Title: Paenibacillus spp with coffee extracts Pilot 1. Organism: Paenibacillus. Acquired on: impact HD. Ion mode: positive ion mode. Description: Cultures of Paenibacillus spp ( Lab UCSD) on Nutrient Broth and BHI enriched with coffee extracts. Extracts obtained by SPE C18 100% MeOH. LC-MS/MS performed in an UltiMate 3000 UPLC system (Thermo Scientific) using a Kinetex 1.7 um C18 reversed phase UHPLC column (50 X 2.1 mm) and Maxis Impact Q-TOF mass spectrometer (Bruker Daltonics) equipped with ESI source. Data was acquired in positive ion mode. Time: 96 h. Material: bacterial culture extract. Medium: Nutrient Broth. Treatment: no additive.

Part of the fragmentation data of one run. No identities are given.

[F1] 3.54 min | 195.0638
(83.0205 7),
(110.0363 29),
(123.0094 15),
(138.0350 100),
(139.0389 4),
(154.0457 4),
(195.0639 26)

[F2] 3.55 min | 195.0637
(83.0201 7),
(98.0222 7),
(109.0050 5),
(110.0360 31),
(123.0101 14),
(138.0355 100),
(154.0455 6),
(195.0630 24)

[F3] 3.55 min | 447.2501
(70.0222 1),
(86.0568 2),
(110.0366 2),
(120.0470 3),
(129.0705 2),
(176.0819 3),
(273.1494 1),
(331.1950 2),
(375.2250 9),
(376.2313 2),
(389.2420 26),
(390.2462 6),
(447.2502 100)

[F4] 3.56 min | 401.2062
(84.0410 5),
(86.0574 4),
(110.0376 4),
(129.0697 5),
(329.1810 100),
(330.1846 22),
(331.1964 50),
(332.1999 6),
(401.2059 49)

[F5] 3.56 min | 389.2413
(70.0221 5),
(84.0413 4),
(86.0567 6),
(110.0366 9),
(120.0473 7),
(129.0706 7),
(136.0445 6),
(170.0340 3),
(184.0523 3),
(387.2272 66),
(389.2411 100)

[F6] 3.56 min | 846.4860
(70.0227 8),
(86.0562 10),
(89.0206 9),
(120.0472 7),
(133.0532 17),
(144.0461 9),
(177.0860 9),
(183.1235 17),
(211.1228 19),
(229.1340 23),
(244.1098 10),
(245.1065 9),
(263.1207 7),
(310.2008 6),
(326.1960 14),
(337.2134 6),
(360.1853 10),
(421.2753 7),
(439.2839 9),
(520.3461 9),
(843.4704 9),
(846.4849 100)

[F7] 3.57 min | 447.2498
(86.0568 2),
(110.0358 1),
(120.0472 2),
(129.0689 2),
(176.0818 2),
(186.0661 2),
(331.1582 1),
(331.1962 3),
(375.2245 2),
(389.2425 30),
(390.2454 7),
(445.2336 2),
(447.2505 100)

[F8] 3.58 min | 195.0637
(83.0206 8),
(98.0223 4),
(109.0040 5),
(110.0357 29),
(123.0093 13),
(138.0353 100),
(154.0441 5),
(195.0636 23)

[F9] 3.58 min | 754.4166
(70.0219 19),
(120.0470 14),
(129.0703 11),
(183.1241 100),
(184.1281 12),
(211.1220 50),
(212.1254 10),
(217.1133 24),
(229.1339 19),
(266.0971 53),
(330.2055 8),
(342.2279 66),
(343.2283 12),
(360.1817 9),
(385.1774 60),
(386.1818 17),
(413.1743 47),
(414.1773 11),
(510.2284 16),
(595.3218 17),
(596.3276 9),
(623.3174 11)

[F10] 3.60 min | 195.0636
(69.0013 5),
(83.0210 6),
(98.0231 6),
(110.0359 29),
(123.0096 17),
(124.0796 5),
(138.0351 100),
(154.0452 7),
(195.0636 23)

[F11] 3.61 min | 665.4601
(70.0224 18),
(84.0408 9),
(86.0571 20),
(89.0216 7),
(110.0367 10),
(120.0473 10),
(129.0706 17),
(133.0542 8),
(136.0436 13),
(177.0849 8),
(183.1237 81),
(184.1281 9),
(211.1222 100),
(212.1249 17),
(229.1324 27),
(245.1667 12),
(324.2162 17),
(342.2261 74),
(343.2298 17),
(421.2743 9),
(455.3159 9),
(665.4584 27)

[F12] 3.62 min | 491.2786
(70.0223 5),
(72.9850 3),
(84.0406 5),
(86.0563 6),
(89.0210 5),
(110.0359 7),
(120.0466 18),
(124.0492 3),
(129.0701 9),
(130.0322 3),
(133.0547 6),
(156.0502 3),
(170.0339 3),
(177.0838 4),
(211.0845 4),
(211.1218 3),
(232.1476 4),
(317.1448 3),
(419.2561 5),
(433.2704 14),
(434.2744 5),
(491.2777 100)

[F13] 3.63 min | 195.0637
(83.0200 9),
(98.0218 4),
(110.0357 29),
(123.0091 17),
(138.0351 100),
(154.0454 6),
(195.0636 28)

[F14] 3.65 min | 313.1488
(84.0412 34),
(86.0574 16),
(91.0161 8),
(98.9387 13),
(110.0367 27),
(112.0766 10),
(116.9526 10),
(120.0475 15),
(129.0681 11),
(130.0323 10),
(164.0421 10),
(167.0354 25),
(185.0468 44),
(213.0421 13),
(223.0664 7),
(255.1376 19),
(271.0963 22),
(292.9700 8),
(293.1233 10),
(295.1420 19),
(311.1372 31),
(313.1485 100)

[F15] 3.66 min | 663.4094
(70.0224 12),
(183.1242 24),
(211.1224 7),
(229.1343 100),
(230.1382 16),
(239.1199 7),
(322.1625 27),
(323.1667 6),
(439.2845 4)

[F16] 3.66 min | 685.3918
(70.0231 2),
(86.0575 1),
(89.0206 2),
(110.0354 1),
(120.0466 3),
(129.0695 1),
(133.0543 4),
(183.1242 3),
(211.1219 2),
(229.1340 8),
(230.1367 2),
(322.1658 1),
(348.1767 1),
(429.2412 4),
(461.2675 3),
(475.2463 4),
(476.2524 1),
(572.3044 29),
(573.3079 10),
(574.3110 2),
(682.4095 1),
(685.3904 100)

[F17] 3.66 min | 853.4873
(183.1241 100),
(184.1258 9),
(211.1218 39),
(217.1116 11),
(229.1350 24),
(231.1496 9),
(266.0970 35),
(324.2160 25),
(385.1784 66),
(386.1815 11),
(413.1737 67),
(414.1789 15),
(441.2986 32),
(442.2995 9),
(482.2368 10),
(510.2309 31),
(511.2315 11),
(595.3219 36),
(596.3218 16),
(623.3169 39),
(624.3199 13),
(736.4099 9)

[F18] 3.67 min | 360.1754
(70.0223 19),
(84.0039 7),
(84.0429 11),
(86.0548 8),
(110.0365 39),
(116.0370 6),
(120.0468 20),
(129.0704 27),
(130.0340 10),
(136.0439 12),
(156.0497 8),
(158.0345 6),
(159.0682 6),
(214.1575 8),
(235.1049 6),
(244.1113 7),
(256.9445 22),
(274.9585 8),
(292.9717 36),
(316.1316 9),
(357.1784 40),
(358.1806 100)

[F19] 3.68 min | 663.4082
(70.0224 14),
(129.0705 6),
(183.1242 24),
(211.1223 7),
(229.1343 100),
(230.1372 13),
(239.1192 6),
(322.1629 26),
(323.1666 5),
(407.2565 5)

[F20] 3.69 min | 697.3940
(70.0225 20),
(86.0566 18),
(110.0359 5),
(116.0363 15),
(120.0470 8),
(129.0699 7),
(136.0438 6),
(183.1241 100),
(184.1270 12),
(211.1214 68),
(229.1349 19),
(257.1122 7),
(324.2147 5),
(326.1928 18),
(372.1812 18),
(373.1846 5),
(376.2146 11),
(441.2443 8),
(469.2392 36),
(470.2444 10),
(554.3293 5),
(695.3845 12)

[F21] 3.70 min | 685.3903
(70.0220 21),
(86.0570 33),
(110.0354 15),
(120.0456 28),
(129.0727 20),
(133.0568 14),
(136.0455 12),
(155.0549 16),
(156.0492 13),
(169.1046 15),
(183.1252 15),
(211.1218 15),
(215.1188 12),
(229.1345 39),
(244.1098 13),
(245.1099 14),
(263.1238 12),
(326.1935 13),
(572.3021 35),
(682.4052 55),
(683.4141 33),
(685.3903 100)

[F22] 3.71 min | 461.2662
(389.2420 100),
(390.2455 28),
(461.2661 67)

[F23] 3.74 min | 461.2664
(389.2419 100),
(390.2453 28),
(461.2661 66)

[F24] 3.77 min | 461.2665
(387.2265 12),
(389.2422 100),
(390.2455 27),
(459.2511 8),
(461.2661 59)

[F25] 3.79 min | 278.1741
(91.0156 48),
(105.0338 55),
(115.0199 17),
(117.0359 64),
(129.0377 24),
(141.0393 10),
(155.0568 37),
(178.0521 30),
(179.0594 37),
(191.0613 100),
(192.0671 28),
(193.0763 16),
(203.0624 34),
(204.0700 38),
(205.0781 54),
(206.0817 7),
(217.0795 14),
(218.0875 68),
(219.0907 8),
(233.1123 64),
(234.1163 8),
(278.1739 23)

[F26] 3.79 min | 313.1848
(110.0364 1),
(130.0332 1),
(167.0331 2),
(185.0466 9),
(186.0488 1),
(213.0436 2),
(271.1347 17),
(272.1396 2),
(313.1847 100)

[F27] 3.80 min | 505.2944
(120.0468 1),
(129.0698 1),
(136.0459 1),
(273.1536 1),
(331.2009 1),
(371.1956 1),
(389.2423 2),
(429.2379 1),
(433.2707 2),
(447.2866 20),
(448.2904 5),
(449.2939 1),
(503.2802 1),
(505.2943 100)

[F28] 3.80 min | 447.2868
(130.0331 6),
(445.2704 100),
(447.2858 92)

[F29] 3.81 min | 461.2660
(337.2390 7),
(387.2261 100),
(388.2306 20),
(389.2404 20),
(390.2437 5),
(412.2772 6),
(459.2506 58),
(461.2672 13)

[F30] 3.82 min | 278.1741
(91.0156 46),
(105.0339 54),
(115.0201 14),
(117.0359 62),
(129.0378 23),
(141.0394 10),
(155.0568 37),
(178.0518 32),
(179.0595 36),
(190.0532 9),
(191.0613 100),
(192.0671 24),
(193.0762 14),
(203.0625 35),
(204.0698 33),
(205.0782 51),
(217.0796 14),
(218.0875 67),
(219.0911 10),
(233.1122 61),
(234.1163 8),
(278.1737 24)

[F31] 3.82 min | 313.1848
(167.0335 2),
(185.0457 4),
(186.0509 1),
(213.0434 1),
(271.1347 19),
(272.1375 2),
(313.1848 100)

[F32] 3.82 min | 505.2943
(84.0416 1),
(110.0356 1),
(120.0486 2),
(129.0701 2),
(130.0332 1),
(136.0439 1),
(331.1949 1),
(389.2057 1),
(389.2460 2),
(429.2376 1),
(445.2725 1),
(447.2868 23),
(448.2901 5),
(449.2920 1),
(503.2773 5),
(505.2943 100)

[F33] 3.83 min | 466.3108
(84.0418 18),
(110.0353 16),
(120.0480 18),
(130.0325 18),
(157.0738 20),
(158.0530 33),
(185.1078 19),
(186.0665 25),
(197.1062 17),
(199.1249 30),
(209.1100 40),
(211.1259 22),
(213.1423 39),
(227.1206 39),
(227.1586 29),
(241.1745 16),
(319.2293 47),
(320.2314 15),
(337.2408 98),
(338.2427 36),
(412.2747 100),
(413.2796 42)

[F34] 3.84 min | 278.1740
(91.0155 46),
(103.0180 8),
(105.0339 53),
(115.0200 16),
(117.0358 60),
(129.0373 25),
(141.0392 11),
(155.0567 40),
(178.0518 32),
(179.0595 37),
(191.0611 100),
(192.0668 25),
(193.0760 14),
(203.0623 37),
(204.0701 33),
(205.0779 56),
(217.0795 15),
(218.0873 66),
(219.0910 8),
(233.1121 61),
(234.1152 9),
(278.1742 24)

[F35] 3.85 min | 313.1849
(84.0411 1),
(110.0359 1),
(120.0485 1),
(185.0462 1),
(271.1347 18),
(272.1389 2),
(311.2055 1),
(313.1844 100)

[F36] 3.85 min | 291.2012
(69.0272 28),
(81.0296 71),
(83.0456 34),
(91.0161 40),
(93.0319 72),
(95.0477 100),
(97.0637 40),
(105.0337 56),
(107.0508 39),
(109.0299 22),
(109.0666 74),
(119.0515 53),
(121.0681 31),
(123.0485 21),
(123.0839 43),
(133.0692 91),
(135.0859 37),
(147.0871 59),
(151.1203 25),
(161.1052 51),
(175.1215 25),
(217.1729 46)

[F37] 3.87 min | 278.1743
(91.0158 50),
(105.0336 56),
(115.0196 14),
(117.0357 65),
(129.0374 24),
(141.0393 11),
(155.0570 37),
(178.0520 32),
(179.0593 35),
(191.0611 100),
(192.0677 26),
(193.0767 15),
(203.0626 37),
(204.0696 39),
(205.0782 53),
(206.0811 8),
(217.0804 12),
(218.0874 70),
(219.0907 11),
(233.1121 66),
(234.1157 8),
(278.1740 25)

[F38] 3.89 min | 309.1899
(70.0229 7),
(79.0134 5),
(83.0460 4),
(84.0403 9),
(98.9373 7),
(109.0660 6),
(110.0359 17),
(117.0345 4),
(120.0463 11),
(130.0327 5),
(142.9057 4),
(155.0547 4),
(168.0759 4),
(183.1254 4),
(184.0715 4),
(192.0543 5),
(194.0762 5),
(271.1360 12),
(291.1773 6),
(292.1449 4),
(307.1453 10),
(309.1886 100)

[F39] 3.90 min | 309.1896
(70.0236 6),
(84.0406 10),
(91.0156 7),
(97.0672 3),
(98.9372 7),
(110.0347 12),
(112.0536 4),
(116.9501 3),
(120.0451 6),
(129.0671 4),
(130.0361 10),
(136.0444 6),
(151.0570 3),
(159.0639 4),
(165.0751 6),
(192.0524 4),
(264.1563 6),
(269.1213 7),
(271.1380 5),
(287.1266 3),
(307.1430 16),
(309.1872 100)

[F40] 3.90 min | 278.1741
(84.0402 12),
(91.0157 42),
(105.0341 64),
(115.0195 16),
(117.0362 60),
(129.0377 25),
(141.0397 9),
(155.0567 40),
(178.0512 31),
(179.0592 36),
(191.0612 100),
(192.0668 23),
(193.0763 16),
(203.0624 41),
(204.0697 31),
(205.0778 60),
(217.0787 14),
(218.0868 76),
(219.0921 12),
(233.1121 64),
(234.1161 11),
(278.1743 26)

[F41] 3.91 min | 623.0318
(125.9582 4),
(269.9202 4),
(287.9333 4),
(289.9274 8),
(290.9121 5),
(331.9411 11),
(333.9372 4),
(351.9480 9),
(353.9449 6),
(373.9542 6),
(393.9615 24),
(395.9579 4),
(413.9683 17),
(415.9648 15),
(455.9807 18),
(457.9773 6),
(475.9885 24),
(477.9846 39),
(540.0029 100),
(541.0056 9),
(558.0153 35),
(623.0314 78)

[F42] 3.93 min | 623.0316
(269.9202 4),
(287.9308 5),
(289.9276 8),
(290.9117 4),
(331.9415 13),
(351.9484 10),
(353.9442 5),
(393.9625 24),
(395.9572 4),
(413.9693 16),
(415.9648 15),
(455.9812 19),
(457.9768 5),
(475.9890 22),
(477.9839 39),
(540.0032 100),
(541.0047 9),
(558.0139 34),
(623.0312 77)

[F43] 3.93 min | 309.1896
(70.0210 9),
(84.0407 8),
(86.0554 5),
(95.0461 5),
(98.9383 10),
(107.0488 6),
(110.0358 23),
(120.0507 5),
(129.0700 7),
(130.0320 4),
(130.0484 4),
(136.0490 4),
(151.0530 4),
(155.0559 8),
(170.0324 4),
(185.0420 4),
(245.0064 5),
(269.1194 8),
(271.1341 4),
(285.0996 4),
(307.1456 8),
(309.1885 100)

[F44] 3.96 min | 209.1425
(82.0119 14),
(125.0745 100),
(126.0786 4),
(167.0910 14),
(209.1424 16)

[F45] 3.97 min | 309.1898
(84.0404 6),
(98.9383 10),
(105.0346 8),
(110.0356 11),
(119.0139 5),
(120.0274 4),
(120.0503 5),
(125.0737 4),
(130.9691 6),
(132.0484 4),
(157.0739 4),
(209.0690 5),
(214.1071 4),
(229.0341 5),
(265.1707 5),
(269.1121 4),
(307.1721 24),
(309.1892 100)

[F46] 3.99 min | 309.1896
(70.0242 6),
(84.0395 7),
(95.0496 4),
(98.9375 9),
(105.0339 5),
(110.0366 11),
(112.0509 4),
(116.9507 6),
(129.0688 6),
(136.0425 4),
(155.0529 4),
(156.0483 4),
(181.0815 5),
(307.1740 100),
(309.1885 67)

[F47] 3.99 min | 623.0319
(269.9210 5),
(287.9313 4),
(289.9283 6),
(290.9130 4),
(291.9248 4),
(329.9467 4),
(331.9411 13),
(333.9380 4),
(351.9487 9),
(353.9455 4),
(393.9622 23),
(413.9690 15),
(415.9657 14),
(455.9816 21),
(457.9781 7),
(475.9882 24),
(477.9843 37),
(540.0034 100),
(541.0070 8),
(558.0147 33),
(621.3463 11),
(623.0320 76)

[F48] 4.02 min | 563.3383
(129.0695 1),
(307.1744 1),
(341.1510 1),
(371.1939 1),
(389.2442 1),
(429.2433 1),
(447.2876 1),
(491.3151 2),
(505.3307 11),
(506.3357 3),
(507.3392 1),
(561.3161 1),
(561.8056 1),
(563.3380 100)

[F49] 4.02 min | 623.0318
(269.9199 4),
(287.9330 5),
(289.9284 7),
(290.9134 4),
(331.9415 12),
(341.1520 7),
(351.9482 9),
(353.9440 5),
(373.9544 4),
(393.9616 24),
(413.9688 14),
(415.9648 13),
(455.9824 20),
(457.9770 6),
(475.9890 23),
(477.9844 37),
(540.0034 100),
(541.0059 9),
(549.3221 9),
(558.0141 34),
(621.3474 27),
(623.0314 81)

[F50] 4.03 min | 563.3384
(129.0685 1),
(341.1525 1),
(371.1956 1),
(389.2071 1),
(429.2426 1),
(447.2870 1),
(491.3179 1),
(505.3311 14),
(506.3332 4),
(507.3352 1),
(561.3104 2),
(563.3383 100)

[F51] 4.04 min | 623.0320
(269.9200 5),
(289.9274 8),
(290.9134 5),
(311.9334 5),
(329.9460 5),
(331.9420 12),
(351.9492 9),
(373.9544 5),
(393.9617 23),
(395.9565 5),
(413.9692 16),
(415.9646 14),
(455.9818 19),
(457.9780 6),
(475.9888 26),
(477.9840 39),
(540.0027 100),
(541.0059 9),
(549.3233 7),
(558.0145 36),
(621.3754 27),
(623.0314 85)

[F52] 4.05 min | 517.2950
(445.2701 100),
(446.2736 24),
(447.2853 20),
(448.2896 5),
(517.2940 84)

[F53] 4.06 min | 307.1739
(64.9336 5),
(70.0219 4),
(71.0268 4),
(81.0298 5),
(84.0393 12),
(86.0551 4),
(93.0178 4),
(98.9373 7),
(103.0174 5),
(110.0360 4),
(112.0519 5),
(120.0474 6),
(127.0574 4),
(130.0335 5),
(136.0155 3),
(141.0240 4),
(155.0560 5),
(207.0726 4),
(211.1232 5),
(265.0455 4),
(287.1335 3),
(307.1732 100)

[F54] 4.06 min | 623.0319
(269.9210 5),
(287.9328 5),
(289.9284 7),
(291.9242 4),
(329.9469 4),
(331.9414 12),
(333.9369 5),
(351.9492 10),
(353.9457 5),
(393.9625 24),
(395.9581 4),
(413.9697 14),
(415.9652 16),
(455.9825 20),
(457.9778 6),
(475.9887 24),
(477.9845 39),
(540.0031 100),
(541.0078 9),
(558.0151 32),
(621.3716 15),
(623.0314 75)

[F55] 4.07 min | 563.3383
(110.0365 2),
(129.0698 2),
(503.3148 7),
(505.3304 16),
(506.3357 3),
(561.3223 53),
(563.3383 100)

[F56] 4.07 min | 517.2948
(129.0702 4),
(254.1915 4),
(268.1127 5),
(269.1153 5),
(445.2701 100),
(446.2741 29),
(447.2843 19),
(448.2921 5),
(517.2941 86)

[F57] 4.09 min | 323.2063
(70.0220 7),
(84.0408 7),
(86.0190 3),
(98.9406 4),
(104.9566 6),
(105.0361 5),
(110.0365 10),
(120.0466 6),
(129.0709 6),
(130.0322 12),
(146.0307 4),
(162.0758 3),
(167.0346 4),
(176.0420 3),
(185.0477 13),
(194.0536 4),
(195.0288 4),
(277.1232 4),
(279.0918 5),
(305.1873 7),
(321.1596 4),
(323.2061 100)

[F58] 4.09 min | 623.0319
(287.9316 5),
(289.9280 9),
(290.9122 5),
(291.9221 5),
(323.2061 18),
(331.9412 12),
(333.9374 5),
(351.9485 8),
(353.9448 4),
(373.9548 4),
(393.9616 25),
(413.9689 15),
(415.9645 14),
(455.9817 21),
(457.9791 6),
(475.9888 24),
(477.9842 38),
(540.0035 100),
(541.0057 9),
(558.0146 32),
(621.3484 5),
(623.0312 75)

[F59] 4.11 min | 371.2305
(329.1807 16),
(330.1842 3),
(371.2301 100)

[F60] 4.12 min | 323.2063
(82.9418 4),
(84.0404 5),
(91.0143 5),
(98.9383 9),
(104.9569 5),
(110.0365 9),
(111.0409 6),
(112.0520 7),
(120.0485 9),
(122.0397 4),
(129.0687 7),
(130.0326 12),
(151.0899 4),
(155.0518 7),
(185.0452 4),
(192.0555 4),
(193.0714 4),
(194.0569 10),
(231.1054 6),
(253.1102 4),
(305.1867 5),
(323.2066 100)
